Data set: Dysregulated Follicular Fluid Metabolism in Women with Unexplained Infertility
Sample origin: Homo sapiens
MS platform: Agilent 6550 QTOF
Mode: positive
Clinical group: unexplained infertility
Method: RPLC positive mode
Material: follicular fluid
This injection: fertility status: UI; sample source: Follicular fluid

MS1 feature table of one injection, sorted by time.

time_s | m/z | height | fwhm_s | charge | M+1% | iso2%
1228 | 102.9455 | 4.5e2 | 37 | - | - | -
1228 | 179.1398 | 4.4e2 | 35 | - | - | -
1228 | 163.1106 | 2.8e2 | 21 | - | - | -
1231 | 229.0631 | 7.3e2 | 126 | - | - | -
1231 | 134.0580 | 7.1e2 | 73 | - | - | -
1231 | 101.0301 | 6.3e2 | 18 | - | - | -
1231 | 296.2539 | 4.3e2 | 45 | - | - | -
1231 | 166.0829 | 4.2e2 | 13 | - | - | -
1231 | 196.8590 | 2.6e2 | 22 | - | - | -
1232 | 239.0263 | 9.6e2 | 27 | - | - | -
1232 | 146.0701 | 7.3e2 | 16 | - | - | -
1232 | 159.0671 | 6.8e2 | 19 | - | - | -
1232 | 231.0806 | 4.5e2 | 28 | - | - | -
1232 | 192.0603 | 3.8e2 | 19 | - | - | -
1232 | 187.1056 | 3.5e2 | 12 | - | - | -
1232 | 106.0839 | 3.5e2 | 17 | - | - | -
1232 | 223.1292 | 3.3e2 | 13 | - | - | -
1232 | 126.9877 | 3.3e2 | 21 | - | - | -
1232 | 242.0666 | 3.0e2 | 23 | - | - | -
1232 | 173.1265 | 2.9e2 | 24 | - | - | -
1233 | 172.0141 | 1.7e3 | 20 | - | - | -
1233 | 154.0833 | 5.0e2 | 76 | - | - | -
1233 | 195.0968 | 5.0e2 | 13 | - | - | -
1233 | 332.2246 | 4.0e2 | 23 | - | - | -
1233 | 227.0128 | 3.8e2 | 50 | - | - | -
1234 | 186.9971 | 7.8e2 | 77 | - | - | -
1234 | 200.0856 | 6.3e2 | 17 | - | - | -
1234 | 297.2372 | 4.5e2 | 39 | - | - | -
1234 | 131.9796 | 3.6e2 | 21 | - | - | -
1234 | 102.0116 | 3.1e2 | 20 | - | - | -
1234 | 197.1142 | 3.1e2 | 9 | - | - | -
1238 | 157.0496 | 7.4e2 | 45 | - | - | -
1238 | 227.0721 | 5.2e2 | 23 | - | - | -
1238 | 199.0443 | 4.6e2 | 31 | - | - | -
1238 | 140.9873 | 4.6e2 | 11 | - | - | -
1238 | 171.0981 | 4.3e2 | 14 | - | - | -
1238 | 120.0288 | 3.8e2 | 19 | - | - | -
1238 | 221.0191 | 3.7e2 | 25 | - | - | -
1238 | 312.3226 | 3.4e2 | 17 | - | - | -
1241 | 141.0364 | 6.1e2 | 10 | - | - | -
1241 | 101.0270 | 5.3e2 | 44 | - | - | -
1241 | 186.0183 | 4.5e2 | 15 | - | - | -
1241 | 128.1047 | 3.8e2 | 32 | - | - | -
1242 | 173.0094 | 9.5e2 | 138 | - | - | -
1242 | 164.0503 | 5.6e2 | 33 | - | - | -
1242 | 190.0672 | 5.2e2 | 56 | - | - | -
1242 | 144.0606 | 5.0e2 | 29 | - | - | -
1242 | 143.0770 | 4.8e2 | 16 | - | - | -
1242 | 160.0934 | 4.0e2 | 87 | - | - | -
1242 | 117.9531 | 3.4e2 | 26 | - | - | -
1242 | 385.3400 | 3.1e2 | 12 | - | - | -
1243 | 125.0677 | 8.1e2 | 16 | - | - | -
1243 | 171.0579 | 6.7e2 | 58 | - | - | -
1243 | 155.0695 | 5.8e2 | 31 | - | - | -
1243 | 259.1111 | 5.1e2 | 36 | - | - | -
1243 | 135.9648 | 5.1e2 | 22 | - | - | -
1243 | 360.8650 | 4.8e2 | 22 | - | - | -
1243 | 482.6306 | 4.3e2 | 13 | - | - | -
1243 | 225.1804 | 4.1e2 | 63 | - | - | -
1243 | 366.3671 | 4.1e2 | 33 | - | - | -
1243 | 138.9609 | 3.0e2 | 8 | - | - | -
1244 | 234.0735 | 4.6e2 | 13 | - | - | -
1244 | 131.0480 | 4.3e2 | 24 | - | - | -
1244 | 215.0204 | 4.1e2 | 22 | - | - | -
1244 | 179.1392 | 3.8e2 | 12 | - | - | -
1245 | 174.0526 | 1.1e3 | 137 | - | - | -
1245 | 222.1091 | 8.5e2 | 59 | - | - | -
1245 | 148.0939 | 5.5e2 | 42 | - | - | -
1245 | 185.0219 | 4.9e2 | 22 | - | - | -
1245 | 243.0784 | 3.3e2 | 12 | - | - | -
1246 | 165.0563 | 8.0e2 | 25 | - | - | -
1246 | 208.9816 | 4.7e2 | 37 | - | - | -
1246 | 223.1282 | 3.5e2 | 13 | - | - | -
1249 | 137.1298 | 6.0e2 | 137 | - | - | -
1249 | 236.0664 | 4.9e2 | 13 | - | - | -
1249 | 146.0894 | 4.8e2 | 20 | - | - | -
1249 | 300.8268 | 4.6e2 | 41 | - | - | -
1249 | 197.0686 | 4.5e2 | 13 | - | - | -
1249 | 255.2283 | 3.6e2 | 26 | - | - | -
1252 | 255.1036 | 5.0e2 | 52 | - | - | -
1252 | 241.9524 | 4.9e2 | 155 | - | - | -
1252 | 286.9305 | 4.7e2 | 32 | - | - | -
1252 | 131.1598 | 3.8e2 | 40 | - | - | -
1252 | 170.9918 | 3.7e2 | 68 | - | - | -
1252 | 196.0634 | 3.6e2 | 13 | - | - | -
1253 | 144.9793 | 8.1e2 | 34 | - | - | -
1253 | 199.0888 | 6.4e2 | 32 | - | - | -
1253 | 167.0678 | 6.2e2 | 51 | - | - | -
1253 | 165.0156 | 5.0e2 | 58 | - | - | -
1253 | 302.8238 | 4.1e2 | 34 | - | - | -
1253 | 542.5863 | 4.0e2 | 45 | - | - | -
1253 | 215.0179 | 3.7e2 | 9 | - | - | -
1254 | 141.0369 | 7.4e2 | 9 | - | - | -
1254 | 250.9822 | 4.7e2 | 28 | - | - | -
1254 | 219.1117 | 4.2e2 | 30 | - | - | -
1254 | 258.9651 | 3.2e2 | 14 | - | - | -
1255 | 146.0572 | 1.0e3 | 26 | - | - | -
1255 | 181.0796 | 7.9e2 | 30 | - | - | -
1255 | 117.9902 | 5.3e2 | 32 | - | - | -
1255 | 225.1450 | 4.9e2 | 38 | - | - | -
1255 | 149.1298 | 4.8e2 | 22 | - | - | -
1255 | 131.9830 | 4.6e2 | 26 | - | - | -
1255 | 275.0063 | 3.9e2 | 32 | - | - | -
1255 | 218.0531 | 3.8e2 | 15 | - | - | -
1255 | 234.0765 | 3.7e2 | 8 | - | - | -
1256 | 206.0979 | 5.8e2 | 40 | - | - | -
1256 | 134.0680 | 5.0e2 | 56 | - | - | -
1256 | 147.9799 | 5.0e2 | 98 | - | - | -
1256 | 207.1342 | 4.4e2 | 56 | - | - | -
1256 | 236.0694 | 4.1e2 | 36 | - | - | -
1256 | 195.0934 | 4.0e2 | 17 | - | - | -
1256 | 484.6279 | 3.5e2 | 41 | - | - | -
1257 | 159.9705 | 7.6e2 | 20 | - | - | -
1257 | 211.1295 | 4.7e2 | 97 | - | - | -
1257 | 242.0663 | 4.2e2 | 9 | - | - | -
1257 | 284.9294 | 4.1e2 | 63 | - | - | -
1257 | 314.1334 | 3.9e2 | 79 | - | - | -
1257 | 238.0964 | 3.8e2 | 60 | - | - | -
1257 | 205.0396 | 3.8e2 | 25 | - | - | -
1257 | 221.0222 | 3.6e2 | 16 | - | - | -
1257 | 188.0869 | 3.4e2 | 22 | - | - | -
1257 | 320.8924 | 2.7e2 | 14 | - | - | -
1261 | 103.0523 | 5.9e2 | 70 | - | - | -
1261 | 146.0878 | 5.6e2 | 13 | - | - | -
1261 | 241.0060 | 4.7e2 | 14 | - | - | -
1261 | 340.3503 | 4.7e2 | 14 | - | - | -
1261 | 164.0431 | 4.4e2 | 14 | - | - | -
1261 | 146.9763 | 4.2e2 | 24 | - | - | -
1261 | 312.7696 | 4.2e2 | 43 | - | - | -
1261 | 223.0884 | 3.9e2 | 23 | - | - | -
1261 | 345.0201 | 3.4e2 | 29 | - | - | -
1261 | 385.3398 | 3.2e2 | 12 | - | - | -
1264 | 521.5044 | 4.3e2 | 47 | - | - | -
1264 | 312.3215 | 4.0e2 | 45 | - | - | -
1265 | 120.0490 | 9.3e2 | 38 | - | - | -
1265 | 114.0540 | 7.2e2 | 38 | - | - | -
1265 | 173.1264 | 5.1e2 | 20 | - | - | -
1265 | 185.0236 | 4.7e2 | 12 | - | - | -
1265 | 132.8996 | 4.5e2 | 13 | - | - | -
1265 | 101.0171 | 3.9e2 | 19 | - | - | -
1265 | 238.0677 | 3.5e2 | 15 | - | - | -
1265 | 140.9604 | 3.2e2 | 19 | - | - | -
1266 | 189.0309 | 1.3e3 | 26 | - | - | -
1266 | 143.0406 | 7.5e2 | 17 | - | - | -
1266 | 145.0997 | 5.8e2 | 115 | - | - | -
1266 | 145.0326 | 4.2e2 | 10 | - | - | -
1266 | 282.0784 | 3.8e2 | 24 | - | - | -
1266 | 310.1030 | 3.0e2 | 16 | - | - | -
1266 | 299.2529 | 2.6e2 | 16 | - | - | -
1267 | 166.0478 | 6.6e2 | 138 | - | - | -
1267 | 203.0426 | 5.4e2 | 32 | - | - | -
1267 | 252.1055 | 4.8e2 | 54 | - | - | -
1267 | 160.0013 | 3.9e2 | 16 | - | - | -
1267 | 418.6558 | 3.2e2 | 64 | - | - | -
1268 | 161.0530 | 7.1e2 | 15 | - | - | -
1268 | 100.0342 | 6.5e2 | 12 | - | - | -
1268 | 280.2582 | 3.9e2 | 86 | - | - | -
1268 | 190.0445 | 3.9e2 | 34 | - | - | -
1268 | 476.6145 | 3.5e2 | 13 | - | - | -
1268 | 235.1280 | 3.1e2 | 12 | - | - | -
1268 | 366.3671 | 2.9e2 | 40 | - | - | -
1269 | 189.0642 | 7.3e2 | 67 | - | - | -
1269 | 251.0868 | 5.5e2 | 55 | - | - | -
1269 | 293.2385 | 4.5e2 | 21 | - | - | -
1269 | 148.0687 | 4.3e2 | 12 | - | - | -
1269 | 161.0927 | 3.9e2 | 25 | - | - | -
1269 | 324.7309 | 2.6e2 | 14 | - | - | -
1273 | 128.9595 | 5.9e2 | 18 | - | - | -
1273 | 201.0988 | 5.6e2 | 52 | - | - | -
1273 | 149.0345 | 5.1e2 | 33 | - | - | -
1273 | 150.0878 | 4.6e2 | 45 | - | - | -
1273 | 111.0082 | 4.5e2 | 10 | - | - | -
1273 | 161.0108 | 4.2e2 | 35 | - | - | -
1273 | 135.9649 | 3.8e2 | 17 | - | - | -
1273 | 182.0630 | 3.7e2 | 25 | - | - | -
1273 | 155.0794 | 3.4e2 | 20 | - | - | -
1273 | 385.3391 | 2.6e2 | 11 | - | - | -
1276 | 239.0255 | 7.1e2 | 24 | - | - | -
1276 | 175.1121 | 5.9e2 | 95 | - | - | -
1276 | 227.0124 | 5.8e2 | 50 | - | - | -
1276 | 195.0968 | 5.3e2 | 13 | - | - | -
1276 | 225.1080 | 5.1e2 | 108 | - | - | -
1276 | 143.9571 | 4.5e2 | 20 | - | - | -
1276 | 194.8551 | 2.7e2 | 12 | - | - | -
1278 | 120.0467 | 1.0e3 | 17 | - | - | -
1278 | 186.9990 | 6.9e2 | 31 | - | - | -
1278 | 235.0708 | 5.6e2 | 31 | - | - | -
1278 | 313.2112 | 4.5e2 | 86 | - | - | -
1278 | 149.9400 | 4.1e2 | 35 | - | - | -
1278 | 122.0943 | 3.8e2 | 16 | - | - | -
1278 | 663.4440 | 3.2e2 | 12 | - | - | -
1279 | 147.0496 | 1.3e3 | 30 | - | - | -
1279 | 122.0466 | 1.2e3 | 91 | - | - | -
1279 | 125.0673 | 8.7e2 | 24 | - | - | -
1279 | 165.0615 | 7.0e2 | 29 | - | - | -
1279 | 231.0499 | 6.7e2 | 56 | - | - | -
1279 | 179.1028 | 5.8e2 | 114 | - | - | -
1279 | 157.9652 | 5.1e2 | 12 | - | - | -
1279 | 293.2058 | 4.8e2 | 37 | - | - | -
1279 | 250.0563 | 4.7e2 | 8 | - | - | -
1279 | 197.1142 | 4.5e2 | 32 | - | - | -
1279 | 179.1396 | 3.3e2 | 11 | - | - | -
1279 | 149.1293 | 3.2e2 | 16 | - | - | -
1280 | 198.0034 | 6.8e2 | 14 | - | - | -
1280 | 148.0934 | 4.7e2 | 14 | - | - | -
1280 | 197.0765 | 4.0e2 | 13 | - | - | -
1280 | 157.9717 | 3.9e2 | 36 | - | - | -
1280 | 138.9603 | 3.2e2 | 16 | - | - | -
1281 | 178.9908 | 6.1e2 | 26 | - | - | -
1281 | 255.1020 | 4.2e2 | 47 | - | - | -
1281 | 285.0533 | 3.8e2 | 19 | - | - | -
1281 | 221.1490 | 2.8e2 | 12 | - | - | -
1285 | 146.0580 | 1.1e3 | 22 | - | - | -
1285 | 198.0443 | 5.0e2 | 35 | - | - | -
1285 | 182.0758 | 4.8e2 | 66 | - | - | -
1285 | 196.8601 | 4.6e2 | 21 | - | - | -
1285 | 234.0345 | 3.7e2 | 47 | - | - | -
1285 | 225.1431 | 3.4e2 | 9 | - | - | -
1285 | 127.1095 | 3.2e2 | 14 | - | - | -
1287 | 200.0894 | 7.8e2 | 92 | - | - | -
1287 | 114.0623 | 7.6e2 | 22 | - | - | -
1287 | 241.0448 | 7.1e2 | 45 | - | - | -
1287 | 268.0992 | 6.9e2 | 116 | - | - | -
1287 | 188.0636 | 6.7e2 | 35 | - | - | -
1287 | 187.9947 | 4.0e2 | 15 | - | - | -
1287 | 225.1806 | 4.0e2 | 12 | - | - | -
1287 | 135.0111 | 3.2e2 | 43 | - | - | -
1288 | 129.0697 | 6.0e2 | 19 | - | - | -
1288 | 166.0834 | 6.0e2 | 48 | - | - | -
1288 | 101.0237 | 4.9e2 | 13 | - | - | -
1288 | 345.0192 | 4.7e2 | 9 | - | - | -
1288 | 249.9778 | 4.6e2 | 36 | - | - | -
1288 | 259.1107 | 4.3e2 | 24 | - | - | -
1288 | 362.8571 | 2.6e2 | 21 | - | - | -
1289 | 168.0607 | 1.3e3 | 107 | - | - | -
1289 | 171.0596 | 6.9e2 | 10 | - | - | -
1289 | 167.0681 | 6.6e2 | 41 | - | - | -
1289 | 205.0336 | 4.1e2 | 13 | - | - | -
1289 | 275.9762 | 4.1e2 | 23 | - | - | -
1289 | 478.6112 | 4.0e2 | 84 | - | - | -
1290 | 239.0119 | 8.5e2 | 13 | - | - | -
1290 | 145.0973 | 5.7e2 | 16 | - | - | -
1290 | 261.1267 | 5.5e2 | 13 | - | - | -
1290 | 102.9454 | 4.5e2 | 43 | - | - | -
1290 | 129.0996 | 4.4e2 | 44 | - | - | -
1290 | 244.8656 | 4.0e2 | 67 | - | - | -
1290 | 136.9925 | 3.4e2 | 9 | - | - | -
1292 | 156.5748 | 6.3e2 | 28 | - | - | -
1292 | 131.9810 | 4.6e2 | 23 | - | - | -
1292 | 236.0680 | 4.0e2 | 51 | - | - | -
1292 | 102.1256 | 3.8e2 | 10 | - | - | -
1292 | 102.0108 | 3.8e2 | 19 | - | - | -
1292 | 146.9766 | 3.7e2 | 14 | - | - | -
1292 | 208.9804 | 3.1e2 | 23 | - | - | -
1293 | 156.0999 | 5.3e2 | 23 | - | - | -
1293 | 370.7117 | 4.2e2 | 36 | - | - | -
1293 | 174.0727 | 4.0e2 | 19 | - | - | -
1293 | 182.0613 | 3.6e2 | 11 | - | - | -
1293 | 269.0590 | 3.2e2 | 12 | - | - | -
1297 | 201.0006 | 7.0e2 | 28 | - | - | -
1297 | 155.0681 | 5.7e2 | 29 | - | - | -
1297 | 186.9942 | 5.5e2 | 14 | - | - | -
1297 | 146.0883 | 4.9e2 | 14 | - | - | -
1297 | 178.1041 | 4.9e2 | 36 | - | - | -
1297 | 418.6568 | 4.4e2 | 72 | - | - | -
1297 | 165.1236 | 3.9e2 | 19 | - | - | -
1297 | 542.5858 | 3.8e2 | 23 | - | - | -
1299 | 267.0769 | 6.2e2 | 92 | - | - | -
1299 | 203.0771 | 4.9e2 | 11 | - | - | -
1299 | 199.0457 | 4.8e2 | 13 | - | - | -
1299 | 117.9898 | 4.6e2 | 24 | - | - | -
1299 | 149.9431 | 3.8e2 | 16 | - | - | -
1299 | 334.9471 | 3.6e2 | 12 | - | - | -
1299 | 292.9431 | 3.3e2 | 12 | - | - | -
1300 | 114.0532 | 7.9e2 | 27 | - | - | -
1300 | 235.0703 | 7.0e2 | 33 | - | - | -
1300 | 207.0594 | 5.1e2 | 27 | - | - | -
1300 | 237.0624 | 4.9e2 | 38 | - | - | -
1300 | 155.0795 | 4.6e2 | 20 | - | - | -
1300 | 245.9178 | 3.5e2 | 17 | - | - | -
1301 | 129.5513 | 5.5e2 | 73 | - | - | -
1301 | 189.0630 | 5.4e2 | 62 | - | - | -
1301 | 194.8559 | 4.3e2 | 7 | - | - | -
1301 | 117.9534 | 4.2e2 | 25 | - | - | -
1301 | 190.9866 | 3.7e2 | 12 | - | - | -
1301 | 173.1267 | 3.6e2 | 24 | - | - | -
1301 | 219.0180 | 3.6e2 | 35 | - | - | -
1303 | 189.0314 | 1.2e3 | 42 | - | - | -
1303 | 120.0481 | 1.2e3 | 67 | - | - | -
1303 | 214.0766 | 4.2e2 | 13 | - | - | -
1303 | 594.5265 | 3.6e2 | 16 | - | - | -
1303 | 100.9545 | 3.5e2 | 8 | - | - | -
1304 | 199.0868 | 8.7e2 | 34 | - | - | -
1304 | 181.0805 | 7.3e2 | 27 | - | - | -
1304 | 190.0429 | 5.8e2 | 6 | - | - | -
1304 | 149.1295 | 4.0e2 | 24 | - | - | -
1304 | 255.2273 | 4.0e2 | 43 | - | - | -
1304 | 314.1339 | 3.8e2 | 19 | - | - | -
1305 | 120.0872 | 1.1e3 | 37 | - | - | -
1305 | 476.6134 | 4.1e2 | 34 | - | - | -
1305 | 320.8940 | 4.0e2 | 22 | - | - | -
1305 | 161.0930 | 3.4e2 | 13 | - | - | -
1309 | 165.0509 | 7.5e2 | 87 | - | - | -
1309 | 114.0623 | 6.5e2 | 26 | - | - | -
1309 | 194.0099 | 4.9e2 | 39 | - | - | -
1309 | 133.0621 | 4.3e2 | 20 | - | - | -
1309 | 304.9041 | 4.3e2 | 24 | - | - | -
1309 | 150.0874 | 4.0e2 | 36 | - | - | -
1309 | 285.2931 | 3.5e2 | 37 | - | - | -
1309 | 131.1598 | 3.5e2 | 20 | - | - | -
1309 | 185.9930 | 2.9e2 | 12 | - | - | -
1312 | 219.1121 | 5.4e2 | 58 | - | - | -
1312 | 190.0644 | 4.6e2 | 17 | - | - | -
1312 | 112.0046 | 3.8e2 | 20 | - | - | -
1312 | 360.8652 | 3.6e2 | 38 | - | - | -
1312 | 122.0942 | 3.2e2 | 24 | - | - | -
1313 | 259.0801 | 6.1e2 | 104 | - | - | -
1313 | 144.0621 | 5.5e2 | 57 | - | - | -
1313 | 156.5751 | 4.9e2 | 24 | - | - | -
1313 | 301.9620 | 4.1e2 | 67 | - | - | -
1313 | 238.0981 | 3.5e2 | 14 | - | - | -
1314 | 211.0568 | 8.0e2 | 100 | - | - | -
1314 | 136.0382 | 5.9e2 | 8 | - | - | -
1314 | 484.6292 | 4.4e2 | 33 | - | - | -
1314 | 368.3834 | 3.5e2 | 25 | - | - | -
1316 | 317.0070 | 9.5e2 | 60 | - | - | -
1316 | 163.0698 | 7.3e2 | 32 | - | - | -
1316 | 165.0615 | 7.1e2 | 15 | - | - | -
1316 | 252.7968 | 5.4e2 | 130 | - | - | -
1316 | 149.0348 | 5.1e2 | 15 | - | - | -
1316 | 287.0489 | 4.9e2 | 115 | - | - | -
1316 | 312.3209 | 3.4e2 | 59 | - | - | -
1316 | 120.5656 | 3.4e2 | 11 | - | - | -
1316 | 297.0875 | 3.1e2 | 19 | - | - | -
1317 | 161.0559 | 8.0e2 | 10 | - | - | -
1317 | 161.0091 | 5.3e2 | 22 | - | - | -
1317 | 206.0985 | 5.0e2 | 35 | - | - | -
1317 | 140.9887 | 4.1e2 | 24 | - | - | -
1321 | 286.9295 | 4.7e2 | 60 | - | - | -
1321 | 237.0636 | 4.6e2 | 16 | - | - | -
1321 | 221.0204 | 4.1e2 | 39 | - | - | -
1321 | 345.0192 | 4.1e2 | 22 | - | - | -
1321 | 227.1963 | 4.0e2 | 40 | - | - | -
1321 | 132.8995 | 3.8e2 | 17 | - | - | -
1321 | 328.9535 | 3.7e2 | 27 | - | - | -
1321 | 138.9607 | 2.6e2 | 15 | - | - | -
1323 | 200.9984 | 7.5e2 | 35 | - | - | -
1323 | 150.0539 | 6.2e2 | 69 | - | - | -
1323 | 213.0737 | 4.0e2 | 19 | - | - | -
1323 | 510.8309 | 3.1e2 | 22 | - | - | -
1324 | 172.0021 | 2.1e3 | 42 | - | - | -
1324 | 172.0141 | 1.6e3 | 42 | - | - | -
1324 | 137.0334 | 8.5e2 | 23 | - | - | -
1324 | 275.0041 | 5.6e2 | 43 | - | - | -
1324 | 111.0086 | 4.5e2 | 26 | - | - | -
1324 | 214.0128 | 4.2e2 | 34 | - | - | -
1324 | 420.6534 | 4.0e2 | 39 | - | - | -
1324 | 422.6752 | 3.6e2 | 24 | - | - | -
1326 | 214.0732 | 4.7e2 | 12 | - | - | -
1326 | 196.0623 | 4.4e2 | 19 | - | - | -
1326 | 186.0184 | 4.3e2 | 47 | - | - | -
1326 | 258.9645 | 3.6e2 | 24 | - | - | -
1326 | 178.9938 | 3.5e2 | 37 | - | - | -
1326 | 219.0454 | 3.4e2 | 20 | - | - | -
1326 | 357.0558 | 3.3e2 | 19 | - | - | -
1328 | 297.2376 | 5.0e2 | 39 | - | - | -
1328 | 250.0546 | 4.8e2 | 43 | - | - | -
1328 | 173.1263 | 4.3e2 | 34 | - | - | -
1328 | 229.0086 | 4.2e2 | 77 | - | - | -
1328 | 144.0598 | 4.2e2 | 13 | - | - | -
1328 | 175.1116 | 4.0e2 | 55 | - | - | -
1333 | 114.0572 | 9.9e2 | 34 | - | - | -
1333 | 165.0156 | 5.3e2 | 14 | - | - | -
1333 | 191.1022 | 5.1e2 | 95 | - | - | -
1333 | 304.9045 | 4.3e2 | 14 | - | - | -
1333 | 219.0201 | 4.0e2 | 36 | - | - | -
1335 | 179.0225 | 1.6e3 | 113 | - | - | -
1335 | 159.0659 | 7.8e2 | 34 | - | - | -
1335 | 155.0802 | 5.2e2 | 22 | - | - | -
1335 | 205.0808 | 3.5e2 | 13 | - | - | -
1335 | 196.8556 | 3.1e2 | 16 | - | - | -
1335 | 225.1436 | 3.0e2 | 7 | - | - | -
1335 | 109.0264 | 2.9e2 | 12 | - | - | -
1336 | 300.8274 | 5.9e2 | 50 | - | - | -
1336 | 234.0756 | 5.2e2 | 31 | - | - | -
1336 | 281.0887 | 5.1e2 | 42 | - | - | -
1336 | 160.0936 | 4.3e2 | 43 | - | - | -
1336 | 208.9799 | 3.1e2 | 22 | - | - | -
1337 | 129.0685 | 5.4e2 | 35 | - | - | -
1337 | 161.0928 | 3.9e2 | 20 | - | - | -
1339 | 123.1145 | 6.7e2 | 57 | - | - | -
1339 | 161.0136 | 5.1e2 | 14 | - | - | -
1339 | 133.0986 | 4.9e2 | 58 | - | - | -
1339 | 214.0471 | 4.4e2 | 17 | - | - | -
1339 | 157.9721 | 4.2e2 | 30 | - | - | -
1339 | 101.0247 | 4.0e2 | 12 | - | - | -
1339 | 161.1297 | 3.7e2 | 32 | - | - | -
1339 | 370.7128 | 3.2e2 | 34 | - | - | -
1343 | 168.0601 | 1.2e3 | 34 | - | - | -
1343 | 146.0686 | 9.7e2 | 118 | - | - | -
